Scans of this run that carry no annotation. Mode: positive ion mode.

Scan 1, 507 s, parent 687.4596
(87.0440;100)
(229.1408;21)
(200.1207;19)
(81.0332;14)
(203.1303;9)
(417.2349;9)
(399.2358;9)
(258.1605;8)
(287.1926;8)
(687.4500;8)

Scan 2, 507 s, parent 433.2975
(433.2985;100)
(229.0026;30)
(213.0063;27)
(197.0114;27)
(247.0141;25)
(214.9880;18)
(198.9942;16)
(232.9983;14)
(231.0155;13)
(194.9973;12)

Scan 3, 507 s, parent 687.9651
(87.0440;100)
(200.1191;31)
(203.1265;19)
(685.4398;19)
(175.1373;14)
(686.4377;13)
(233.1775;11)
(261.1727;10)
(258.1646;9)
(145.0834;9)

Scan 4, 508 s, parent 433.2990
(433.2993;100)
(213.0083;26)
(197.0126;26)
(229.0014;25)
(247.0122;15)
(214.9882;15)
(194.9962;12)
(230.0020;11)
(267.0909;11)
(198.9929;11)

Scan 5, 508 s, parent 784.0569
(784.0605;100)
(87.0438;76)
(117.0909;67)
(175.1343;61)
(337.0983;35)
(781.2134;31)
(782.0977;30)
(291.2208;26)
(775.5513;26)
(365.1360;23)

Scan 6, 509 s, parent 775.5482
(117.0914;100)
(233.1757;78)
(244.1669;52)
(215.1473;45)
(273.1852;43)
(175.1329;42)
(445.1204;22)
(337.1086;21)
(429.2713;19)
(186.1259;18)

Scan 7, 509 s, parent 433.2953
(433.2985;100)
(197.0107;35)
(213.0070;24)
(229.0019;22)
(198.9933;22)
(214.9881;22)
(247.0115;17)
(216.9958;13)
(194.9962;12)
(198.0099;10)

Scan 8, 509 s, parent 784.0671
(784.0677;100)
(117.0889;66)
(175.1322;63)
(337.1077;27)
(781.5950;19)
(215.1441;16)
(365.1315;15)
(291.2190;15)
(173.1201;14)
(547.4114;14)

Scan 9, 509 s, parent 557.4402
(557.4436;100)
(87.0442;21)
(291.2627;21)
(554.4219;17)
(115.1136;12)
(204.1580;11)
(371.0957;11)
(407.3102;10)
(345.7688;10)
(554.9608;9)

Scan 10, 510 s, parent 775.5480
(117.0905;100)
(175.1326;54)
(233.1761;43)
(273.1839;33)
(186.1226;31)
(302.2126;26)
(215.1460;24)
(244.1631;18)
(371.0998;16)
(772.5661;14)

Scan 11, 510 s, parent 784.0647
(784.0579;100)
(117.0904;27)
(175.1323;24)
(244.1659;14)
(781.5815;11)
(87.0434;10)
(233.1761;10)
(176.1462;9)
(81.0329;7)
(780.5367;7)

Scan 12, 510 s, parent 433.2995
(433.2985;100)
(213.0065;48)
(229.0010;48)
(247.0130;36)
(197.0127;27)
(214.9867;21)
(267.0919;18)
(281.1044;17)
(232.9962;16)
(198.9895;15)

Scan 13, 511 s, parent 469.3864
(469.3866;100)
(466.5338;11)
(270.2400;6)
(171.0142;5)
(467.5314;4)
(467.3773;4)
(467.2136;3)
(427.2862;2)
(466.3582;2)
(277.1360;2)

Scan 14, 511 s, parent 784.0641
(784.0628;100)
(117.0903;23)
(244.1664;16)
(781.5881;15)
(175.1326;13)
(87.0451;12)
(186.1265;11)
(101.0720;11)
(233.1771;9)
(291.2125;9)

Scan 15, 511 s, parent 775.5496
(117.0906;100)
(175.1340;62)
(244.1664;33)
(186.1221;27)
(215.1428;26)
(233.1745;14)
(337.1042;14)
(99.0817;13)
(349.2580;9)
(447.2931;9)

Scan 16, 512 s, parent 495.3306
(495.3282;100)
(270.2455;12)
(475.4018;8)
(492.3946;8)
(171.0129;7)
(271.0774;4)
(172.0174;4)
(87.0425;3)
(271.2491;3)
(155.0191;3)

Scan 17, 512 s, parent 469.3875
(469.3835;100)
(270.2427;20)
(467.5363;11)
(466.5454;8)
(467.3734;7)
(271.2472;7)
(288.2502;5)
(171.0095;4)
(433.2974;3)
(179.0606;3)

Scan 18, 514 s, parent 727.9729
(727.9751;100)
(725.4968;39)
(87.0437;33)
(724.9983;33)
(175.1326;12)
(726.0025;12)
(117.0906;11)
(108.0849;6)
(704.4795;6)
(233.1752;5)

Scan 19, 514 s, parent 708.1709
(708.1688;100)
(365.1375;27)
(87.0439;24)
(301.0606;18)
(357.0677;15)
(299.0608;11)
(356.0692;11)
(117.0896;10)
(223.0641;10)
(227.0418;10)

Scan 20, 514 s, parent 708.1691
(708.1700;100)
(365.1378;68)
(87.0431;37)
(117.0925;22)
(175.1331;22)
(356.0782;15)
(373.0986;14)
(300.0613;14)
(203.1282;13)
(227.0344;13)

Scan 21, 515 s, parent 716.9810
(87.0443;100)
(203.1254;20)
(229.1425;18)
(233.1764;14)
(81.0290;12)
(200.1201;10)
(258.1424;9)
(145.0835;9)
(157.1219;8)
(261.1662;8)

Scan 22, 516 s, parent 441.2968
(441.3016;100)
(439.3324;8)
(438.3903;6)
(439.5059;6)
(315.1530;5)
(438.5012;5)
(133.0903;4)
(226.1086;4)
(159.1146;4)
(165.1302;4)

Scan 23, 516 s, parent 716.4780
(87.0447;100)
(203.1288;24)
(117.0893;18)
(337.1070;15)
(229.1413;12)
(287.1850;10)
(200.1241;9)
(713.6413;9)
(475.2907;8)
(175.1323;8)

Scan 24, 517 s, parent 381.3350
(381.3337;100)
(338.3464;4)
(379.3213;3)
(359.3268;3)
(151.0941;3)
(202.9854;2)
(360.3353;2)
(375.2381;2)
(87.0470;2)
(111.1237;2)

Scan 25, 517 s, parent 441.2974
(441.3000;100)
(438.5061;15)
(171.0135;11)
(439.5013;10)
(439.3487;10)
(329.2432;9)
(324.8092;9)
(407.4248;8)
(87.0450;8)
(284.8117;8)

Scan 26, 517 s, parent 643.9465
(157.1236;100)
(643.9453;86)
(641.4169;47)
(171.0134;37)
(155.0223;32)
(642.4395;32)
(640.3970;31)
(387.2455;26)
(601.4889;25)
(235.1557;23)

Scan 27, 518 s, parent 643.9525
(643.9517;100)
(640.4106;38)
(641.4794;36)
(206.1454;34)
(640.9113;32)
(641.4133;30)
(177.1206;29)
(87.0424;29)
(158.1358;21)
(117.0935;21)

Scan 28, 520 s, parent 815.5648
(815.5594;100)
(813.5859;31)
(813.0894;26)
(175.1315;13)
(737.5057;10)
(233.1763;9)
(244.1700;6)
(117.0892;5)
(505.3377;5)
(679.4589;5)

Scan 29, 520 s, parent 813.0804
(813.0829;100)
(117.0891;93)
(175.1322;61)
(233.1748;35)
(737.4986;32)
(273.1877;27)
(612.9142;26)
(810.6177;21)
(811.1166;21)
(563.3765;20)

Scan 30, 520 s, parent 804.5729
(117.0896;100)
(186.1239;22)
(175.1318;21)
(215.1484;20)
(233.1748;16)
(81.0295;12)
(99.0775;12)
(157.1201;12)
(291.2115;11)
(87.0456;10)

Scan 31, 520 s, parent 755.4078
(337.1047;100)
(338.1079;11)
(87.0447;10)
(117.0930;6)
(339.1134;5)
(441.3029;4)
(115.0763;4)
(752.0294;4)
(442.3045;3)
(81.0258;3)

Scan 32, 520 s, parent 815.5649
(815.5598;100)
(813.5898;30)
(813.0859;27)
(117.0903;14)
(175.1316;7)
(101.0944;5)
(233.1767;5)
(215.1456;4)
(99.0814;4)
(157.1213;4)

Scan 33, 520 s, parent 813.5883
(813.5879;100)
(117.0906;44)
(175.1332;29)
(810.6085;26)
(115.0769;26)
(186.1236;24)
(302.2028;16)
(679.4647;16)
(234.1779;14)
(337.1040;13)

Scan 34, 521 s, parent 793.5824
(175.1338;100)
(117.0902;66)
(233.1705;49)
(204.1540;28)
(337.1071;26)
(99.0798;26)
(262.1946;21)
(291.2095;17)
(108.0850;17)
(791.5552;16)

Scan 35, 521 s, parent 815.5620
(815.5635;100)
(813.5849;29)
(813.0859;23)
(117.0913;13)
(175.1323;6)
(81.0313;4)
(273.1914;3)
(186.1256;3)
(305.8719;3)
(244.1690;3)

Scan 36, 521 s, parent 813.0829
(813.0843;100)
(117.0904;45)
(175.1340;36)
(811.1111;28)
(389.2478;17)
(291.2203;17)
(273.1895;16)
(810.5854;16)
(302.2134;15)
(525.8568;13)

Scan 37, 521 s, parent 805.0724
(175.1336;100)
(117.0903;97)
(233.1756;81)
(215.1459;53)
(244.1629;51)
(273.1875;39)
(186.1225;36)
(291.2167;29)
(115.0765;27)
(81.0311;26)

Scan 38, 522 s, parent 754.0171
(337.1038;100)
(87.0432;54)
(754.0172;40)
(338.1081;14)
(751.5341;9)
(287.1856;8)
(338.0856;6)
(752.0444;6)
(441.2914;5)
(203.1246;5)

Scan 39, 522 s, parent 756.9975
(756.9957;100)
(337.1044;90)
(754.5167;42)
(754.0175;32)
(87.0436;24)
(755.0195;14)
(733.4899;8)
(338.1077;7)
(233.1728;5)
(441.2968;4)

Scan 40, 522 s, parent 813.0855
(813.0841;100)
(117.0909;55)
(175.1328;29)
(811.1112;25)
(810.6033;23)
(233.1762;21)
(244.1656;15)
(302.2100;12)
(186.1254;12)
(176.1384;11)

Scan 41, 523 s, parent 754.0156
(87.0442;100)
(337.1056;88)
(754.0209;68)
(751.5367;20)
(338.1059;17)
(203.1241;14)
(752.0393;13)
(175.1335;11)
(145.0855;10)
(733.4905;9)

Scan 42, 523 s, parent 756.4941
(756.4941;100)
(754.0179;48)
(337.1049;40)
(754.5156;36)
(87.0435;23)
(338.1113;11)
(229.1419;5)
(203.1294;5)
(733.4848;4)
(287.1829;4)

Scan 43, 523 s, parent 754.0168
(337.1041;100)
(754.0137;74)
(87.0436;65)
(751.5425;24)
(203.1264;16)
(752.0435;14)
(81.0309;11)
(338.1128;11)
(733.4929;11)
(145.0855;9)

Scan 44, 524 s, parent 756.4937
(756.4936;100)
(754.0134;45)
(337.1031;40)
(754.5187;31)
(87.0443;26)
(338.1100;9)
(203.1234;4)
(733.9956;4)
(229.1474;3)
(733.4872;3)

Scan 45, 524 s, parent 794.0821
(117.0908;100)
(175.1326;65)
(233.1739;46)
(204.1541;25)
(291.2169;21)
(262.1956;13)
(320.2506;12)
(407.2943;12)
(157.1201;12)
(349.2591;11)

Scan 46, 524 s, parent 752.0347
(87.0441;100)
(337.1043;70)
(81.0314;19)
(752.0422;18)
(203.1298;15)
(200.1213;14)
(733.9922;12)
(117.0896;11)
(175.1316;10)
(417.2437;9)

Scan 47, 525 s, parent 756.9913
(756.9955;100)
(754.5182;49)
(337.1047;42)
(754.0177;35)
(755.0213;22)
(87.0438;20)
(338.1073;7)
(200.1212;5)
(734.0020;4)
(733.4888;4)

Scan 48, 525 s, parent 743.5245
(87.0438;100)
(117.0903;33)
(200.1225;20)
(741.5165;17)
(203.1239;16)
(145.0844;15)
(101.0946;15)
(309.2306;14)
(743.5333;14)
(99.0789;13)

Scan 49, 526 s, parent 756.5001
(756.4951;100)
(754.0192;47)
(754.5176;46)
(337.1054;28)
(87.0436;28)
(338.1085;8)
(117.0906;6)
(261.1715;3)
(733.4925;3)
(81.0312;3)

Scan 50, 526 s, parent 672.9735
(672.9662;100)
(671.0022;35)
(669.9283;33)
(215.1645;32)
(99.0829;30)
(235.1596;30)
(337.1057;28)
(670.4633;25)
(671.4565;25)
(117.0900;23)

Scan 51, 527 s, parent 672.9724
(672.9749;100)
(157.1210;62)
(670.9903;29)
(206.1358;28)
(99.0806;25)
(670.4885;25)
(670.4426;24)
(669.9369;21)
(669.4417;20)
(235.1641;16)

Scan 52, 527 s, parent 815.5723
(815.5631;100)
(813.5883;20)
(813.0897;19)
(117.0907;16)
(175.1311;9)
(115.0751;5)
(545.3654;4)
(812.5704;4)
(101.0988;4)
(87.0454;4)

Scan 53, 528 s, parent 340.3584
(340.3578;100)
(338.1086;25)
(338.3427;13)
(163.0759;5)
(321.3234;2)
(105.0309;2)
(142.1219;2)
(322.3236;2)
(303.3038;2)
(109.1040;1)

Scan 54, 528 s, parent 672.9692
(672.9600;100)
(670.4672;83)
(671.4653;67)
(652.9471;63)
(157.1219;61)
(337.1038;56)
(669.9454;55)
(264.1816;44)
(631.4034;42)
(669.4261;37)

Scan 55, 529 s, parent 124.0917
(116.9722;100)
(97.0314;68)

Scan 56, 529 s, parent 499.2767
(499.2749;100)
(171.0134;98)
(475.3947;67)
(497.3830;52)
(476.3942;41)
(155.0188;30)
(87.0427;24)
(239.1006;24)
(153.0040;23)
(193.0745;18)

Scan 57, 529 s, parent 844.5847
(844.5863;100)
(365.1363;39)
(337.1031;20)
(842.1147;18)
(842.6176;15)
(842.5708;12)
(87.0438;11)
(367.1397;11)
(841.9133;10)
(842.0684;9)

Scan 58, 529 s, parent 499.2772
(499.2756;100)
(475.3983;67)
(171.0136;42)
(476.4006;28)
(155.0192;20)
(497.3900;16)
(87.0436;14)
(153.0045;10)
(239.1183;8)
(184.8878;7)

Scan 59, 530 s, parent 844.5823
(844.5800;100)
(842.6171;30)
(365.1413;26)
(842.1016;21)
(841.2153;10)
(366.1335;9)
(841.0855;7)
(215.1424;7)
(175.1342;7)
(337.1050;6)

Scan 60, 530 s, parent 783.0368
(783.0369;100)
(87.0435;99)
(780.5671;31)
(781.0586;31)
(117.0903;24)
(733.4916;22)
(145.0847;18)
(762.5034;15)
(781.1788;12)
(175.1365;11)

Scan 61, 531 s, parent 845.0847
(845.0875;100)
(843.1109;21)
(842.1073;21)
(842.6138;19)
(365.1361;11)
(808.0060;6)
(117.0938;6)
(175.1287;5)
(337.1092;5)
(841.5854;4)

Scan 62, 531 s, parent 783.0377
(783.0377;100)
(87.0438;72)
(781.0547;19)
(780.5551;18)
(762.5138;16)
(763.0169;11)
(781.1918;10)
(203.1277;8)
(341.1974;7)
(145.0832;6)

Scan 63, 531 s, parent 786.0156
(786.0160;100)
(87.0441;49)
(783.5428;48)
(783.0391;46)
(784.0466;27)
(763.0129;9)
(762.5142;7)
(203.1276;7)
(200.1227;5)
(229.1390;5)

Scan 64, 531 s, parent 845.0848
(845.0865;100)
(842.6143;35)
(842.1125;33)
(843.1181;15)
(291.2211;7)
(175.1339;6)
(117.0905;5)
(841.2585;5)
(244.1663;4)
(101.0972;4)

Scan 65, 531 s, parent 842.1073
(842.0985;100)
(117.0907;47)
(175.1340;23)
(839.6138;21)
(81.0314;18)
(840.1310;14)
(215.1536;13)
(99.0803;13)
(337.1053;13)
(429.2920;11)

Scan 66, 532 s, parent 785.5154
(785.5170;100)
(783.0355;35)
(783.5411;31)
(87.0440;28)
(762.5103;7)
(200.1230;5)
(261.1736;4)
(763.0256;3)
(365.1365;3)
(781.5599;3)

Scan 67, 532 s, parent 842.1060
(842.1107;100)
(117.0912;58)
(175.1342;41)
(840.1353;20)
(839.6358;16)
(337.1079;15)
(365.1375;11)
(186.1216;10)
(299.7256;10)
(839.5847;10)

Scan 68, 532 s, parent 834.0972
(117.0911;100)
(233.1742;70)
(175.1304;50)
(244.1666;47)
(186.1236;40)
(215.1429;38)
(291.2123;25)
(81.0320;17)
(115.0742;17)
(273.1859;14)

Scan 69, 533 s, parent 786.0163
(786.0161;100)
(783.5370;42)
(87.0435;31)
(783.0429;28)
(784.0454;18)
(763.0193;5)
(762.5164;5)
(783.6245;4)
(763.5143;4)
(258.1699;3)

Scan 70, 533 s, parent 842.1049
(842.1066;100)
(117.0920;47)
(840.1281;21)
(175.1334;19)
(839.6276;12)
(233.1762;11)
(833.5966;10)
(365.1438;10)
(99.0780;9)
(215.1464;9)

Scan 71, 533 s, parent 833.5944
(117.0907;100)
(175.1334;66)
(233.1743;32)
(302.2086;24)
(273.1868;21)
(215.1452;19)
(291.2163;19)
(115.0745;18)
(118.0946;14)
(244.1671;13)

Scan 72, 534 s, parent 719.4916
(719.4973;100)
(717.0206;21)
(717.5233;13)
(117.0908;10)
(99.0818;9)
(235.1626;6)
(87.0446;5)
(175.1305;4)
(177.1186;4)
(171.0126;4)

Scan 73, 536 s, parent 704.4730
(704.4693;100)
(365.1349;50)
(702.4937;33)
(701.9879;33)
(175.1313;17)
(235.1597;11)
(99.0833;10)
(117.0939;10)
(215.1647;9)
(365.0946;9)

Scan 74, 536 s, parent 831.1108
(117.0901;100)
(175.1321;47)
(233.1721;32)
(186.1253;31)
(244.1699;23)
(829.5593;23)
(273.1866;20)
(215.1441;18)
(99.0803;16)
(291.2126;16)

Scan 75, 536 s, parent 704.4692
(704.4711;100)
(365.1380;49)
(701.9916;36)
(702.4952;21)
(681.4768;10)
(371.2404;9)
(157.1196;9)
(233.1749;9)
(681.9684;6)
(81.0290;6)

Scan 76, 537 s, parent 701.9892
(701.9907;100)
(698.9530;52)
(99.0807;51)
(699.4771;38)
(365.1330;37)
(233.1686;32)
(206.1437;30)
(699.9674;28)
(699.5214;24)
(157.1213;22)

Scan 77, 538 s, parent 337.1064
(337.1048;100)
(167.1421;1)
(321.3161;1)
(142.1216;1)
(335.2325;1)
(97.1001;1)
(111.0762;1)
(303.3140;1)
(240.2350;1)
(95.0848;1)

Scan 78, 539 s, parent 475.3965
(475.4020;100)
(171.0152;75)
(155.0211;24)
(391.3112;20)
(153.0015;16)
(473.3062;13)
(337.1065;13)
(239.1108;11)
(223.1171;10)
(121.0121;10)

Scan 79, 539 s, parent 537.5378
(282.2802;100)
(537.5362;52)
(283.2818;31)
(299.3084;17)
(281.2948;14)
(300.3095;4)
(282.1361;3)
(535.3881;3)
(284.2860;3)
(499.2185;3)

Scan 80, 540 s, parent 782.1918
(782.1896;100)
(371.0989;31)
(373.0970;31)
(357.0690;29)
(299.0641;26)
(301.0607;25)
(225.0428;22)
(372.0980;22)
(337.1021;20)
(355.0708;20)

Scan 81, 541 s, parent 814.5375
(814.5358;100)
(812.0585;40)
(812.5617;33)
(87.0440;19)
(791.5303;8)
(792.0294;6)
(88.0485;4)
(203.1281;4)
(258.1626;4)
(117.0906;3)

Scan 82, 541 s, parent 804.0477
(87.0438;100)
(203.1288;22)
(81.0304;16)
(117.0895;14)
(258.1632;13)
(287.1788;12)
(175.1345;12)
(229.1413;12)
(99.0816;9)
(200.1207;9)

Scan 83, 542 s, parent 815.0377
(815.0377;100)
(812.0603;54)
(812.5609;43)
(813.0649;21)
(87.0442;18)
(791.5245;5)
(792.5406;5)
(117.0904;4)
(115.0734;4)
(81.0303;4)

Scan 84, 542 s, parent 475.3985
(475.4000;100)
(171.0155;54)
(153.0019;17)
(137.0062;17)
(155.0163;13)
(223.1189;12)
(391.3122;8)
(473.3042;8)
(172.0158;8)
(139.0232;7)

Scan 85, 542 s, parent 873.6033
(873.5988;100)
(871.5757;76)
(593.2788;55)
(533.2563;36)
(871.1278;33)
(592.2697;22)
(594.2820;21)
(534.2643;10)
(870.6268;8)
(117.0919;7)

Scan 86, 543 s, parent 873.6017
(873.6064;100)
(871.5750;66)
(593.2741;57)
(533.2537;24)
(871.1242;19)
(594.2761;18)
(534.2575;15)
(592.2646;11)
(117.0898;8)
(460.2278;7)

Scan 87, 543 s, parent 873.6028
(873.6035;100)
(871.5770;83)
(593.2764;50)
(871.1205;32)
(533.2553;32)
(594.2789;21)
(534.2590;20)
(592.2649;14)
(117.0913;10)
(460.2310;8)

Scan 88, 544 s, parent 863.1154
(117.0905;100)
(175.1328;82)
(215.1461;67)
(233.1751;62)
(273.1878;40)
(186.1251;25)
(99.0790;25)
(244.1639;23)
(291.2135;20)
(176.1363;18)

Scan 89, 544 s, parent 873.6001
(873.6024;100)
(871.5729;56)
(593.2806;24)
(871.1237;24)
(533.2557;19)
(594.2771;9)
(592.2728;7)
(117.0915;5)
(175.1344;5)
(534.2595;5)

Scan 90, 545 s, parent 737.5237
(734.4949;100)
(733.9946;99)
(157.1213;74)
(206.1386;65)
(735.4512;58)
(734.9980;52)
(99.0803;51)
(215.1657;40)
(117.0905;36)
(177.1195;32)

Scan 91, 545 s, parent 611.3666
(499.2411;100)
(443.1789;82)
(387.1165;64)
(500.2375;60)
(555.2997;48)
(87.0459;36)
(556.3008;22)
(233.0341;20)
(388.1175;18)
(367.1465;18)

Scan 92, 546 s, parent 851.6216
(175.1331;100)
(117.0902;82)
(808.0047;47)
(291.2218;35)
(233.1715;30)
(101.0984;20)
(157.1242;18)
(407.3010;17)
(115.0745;16)
(371.1030;16)

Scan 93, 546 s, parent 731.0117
(731.0182;100)
(728.5369;53)
(727.4811;44)
(87.0450;28)
(117.0924;28)
(729.0289;22)
(710.4769;22)
(206.1351;21)
(235.1635;21)
(157.1220;21)

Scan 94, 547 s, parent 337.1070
(337.1049;100)
(254.2466;1)
(125.1326;1)
(83.0851;1)
(226.2124;1)
(111.1184;1)
(321.3267;1)

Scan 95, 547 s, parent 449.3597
(449.3624;100)
(447.3436;77)
(187.0340;16)
(149.0250;7)
(85.0991;6)
(113.0961;4)
(278.2130;4)
(83.0869;4)
(159.1013;3)
(123.1198;3)

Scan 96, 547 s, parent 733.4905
(733.4908;100)
(731.0156;24)
(731.5204;23)
(157.1245;19)
(99.0807;15)
(87.0430;10)
(117.0926;10)
(206.1377;7)
(101.0676;7)
(710.9869;7)

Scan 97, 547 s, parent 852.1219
(117.0911;100)
(175.1327;93)
(807.9959;46)
(233.1767;40)
(291.2184;34)
(87.0451;29)
(101.0960;20)
(407.2984;17)
(115.0750;16)
(371.1047;14)

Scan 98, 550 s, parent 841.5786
(841.5782;100)
(87.0441;58)
(838.6019;22)
(839.6051;20)
(203.1262;13)
(839.1023;12)
(821.0641;11)
(117.0894;8)
(821.5672;8)
(200.1243;7)

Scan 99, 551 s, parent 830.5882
(87.0441;100)
(203.1277;25)
(229.1436;25)
(117.0902;22)
(287.1843;20)
(233.1745;16)
(145.0869;15)
(258.1638;13)
(261.1710;12)
(115.0743;11)

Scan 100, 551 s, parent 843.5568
(843.5550;100)
(841.5817;47)
(841.0836;44)
(87.0432;13)
(820.5482;6)
(203.1275;5)
(81.0316;4)
(839.6004;4)
(117.0896;3)
(261.1697;3)

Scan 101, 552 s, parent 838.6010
(87.0433;100)
(838.6067;45)
(820.5584;33)
(233.1772;19)
(117.0897;15)
(115.0736;14)
(203.1269;14)
(200.1270;12)
(157.1239;10)
(791.5323;9)

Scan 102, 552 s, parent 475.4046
(475.4001;100)
(171.0131;63)
(155.0194;23)
(137.0085;18)
(153.0049;9)
(391.3076;9)
(472.3372;7)
(421.2279;6)
(239.1171;6)
(122.0146;6)

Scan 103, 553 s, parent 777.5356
(777.5417;100)
(775.0588;16)
(87.0437;15)
(99.0776;13)
(117.0927;12)
(137.1134;11)
(157.1174;11)
(775.5660;11)
(215.1590;10)
(371.2387;9)

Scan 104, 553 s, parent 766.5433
(764.5245;100)
(764.1937;57)
(764.8596;43)
(117.0929;34)
(87.0463;27)
(157.1185;24)
(763.5029;20)
(763.8337;16)
(762.8738;16)
(763.1997;16)

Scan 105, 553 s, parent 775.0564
(775.0575;100)
(264.1868;38)
(87.0433;32)
(693.9924;32)
(233.1725;30)
(771.6814;25)
(99.0797;24)
(337.1061;21)
(243.1484;21)
(297.0885;19)

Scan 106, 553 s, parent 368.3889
(368.3876;100)
(366.1374;72)
(366.3766;10)
(336.6741;8)
(79.0531;7)
(243.0254;7)
(175.1368;6)
(227.1732;6)
(366.0378;5)
(323.7794;5)

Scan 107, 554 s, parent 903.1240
(903.1300;100)
(900.6512;26)
(900.1443;23)
(901.1604;16)
(899.6199;11)
(233.1704;6)
(737.5026;6)
(87.0404;5)
(175.1341;5)
(115.0760;5)

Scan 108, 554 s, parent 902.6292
(902.6273;100)
(900.1425;37)
(900.6452;35)
(175.1301;9)
(117.0926;9)
(899.1629;6)
(732.6536;6)
(899.6526;5)
(898.9429;5)
(99.0775;4)

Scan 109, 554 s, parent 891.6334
(117.0905;100)
(175.1328;50)
(233.1708;30)
(291.2191;20)
(273.1897;17)
(889.6432;17)
(302.2123;16)
(186.1286;15)
(244.1670;15)
(313.1917;15)

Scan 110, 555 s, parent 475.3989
(475.4003;100)
(171.0148;35)
(155.0199;16)
(473.3047;14)
(137.0080;10)
(172.0140;10)
(153.0038;9)
(239.1122;8)
(391.3178;8)
(457.3948;7)

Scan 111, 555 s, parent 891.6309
(117.0907;100)
(175.1337;60)
(233.1764;38)
(273.1859;29)
(186.1237;27)
(215.1428;27)
(291.2213;24)
(244.1657;23)
(81.0301;17)
(302.2068;14)

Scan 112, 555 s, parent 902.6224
(902.6237;100)
(900.6503;27)
(900.1522;21)
(117.0904;7)
(899.6467;5)
(487.3419;5)
(175.1293;5)
(732.6510;4)
(795.5237;4)
(87.0468;4)

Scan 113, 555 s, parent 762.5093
(762.5135;100)
(760.5403;48)
(99.0794;46)
(337.1055;43)
(760.0323;42)
(175.1335;36)
(101.0720;31)
(157.1245;30)
(235.1624;22)
(264.1841;17)

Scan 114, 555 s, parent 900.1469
(900.1465;100)
(117.0911;34)
(175.1329;34)
(897.6646;34)
(233.1716;23)
(291.2151;18)
(898.1501;15)
(737.4923;10)
(842.9089;9)
(734.4905;8)

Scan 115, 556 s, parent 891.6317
(117.0903;100)
(175.1324;83)
(215.1432;42)
(233.1750;38)
(244.1659;28)
(186.1265;20)
(291.2149;18)
(887.5978;16)
(99.0801;15)
(273.1879;14)

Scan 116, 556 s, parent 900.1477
(900.1453;100)
(175.1313;35)
(897.6772;24)
(898.1701;21)
(117.0904;21)
(389.2481;15)
(841.9198;14)
(233.1731;13)
(81.0304;12)
(157.1243;11)

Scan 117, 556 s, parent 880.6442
(117.0904;100)
(175.1333;71)
(233.1739;62)
(291.2139;23)
(115.0750;13)
(262.1949;12)
(99.0828;11)
(465.3464;11)
(87.0443;9)
(349.2672;8)

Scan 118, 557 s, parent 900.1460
(900.1468;100)
(117.0897;36)
(897.6873;21)
(175.1314;17)
(101.0700;16)
(233.1703;13)
(81.0289;12)
(291.2140;11)
(679.4506;10)
(87.0429;10)

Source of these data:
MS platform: maXis
Run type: blank
Dataset: Danone fermentation study
Repository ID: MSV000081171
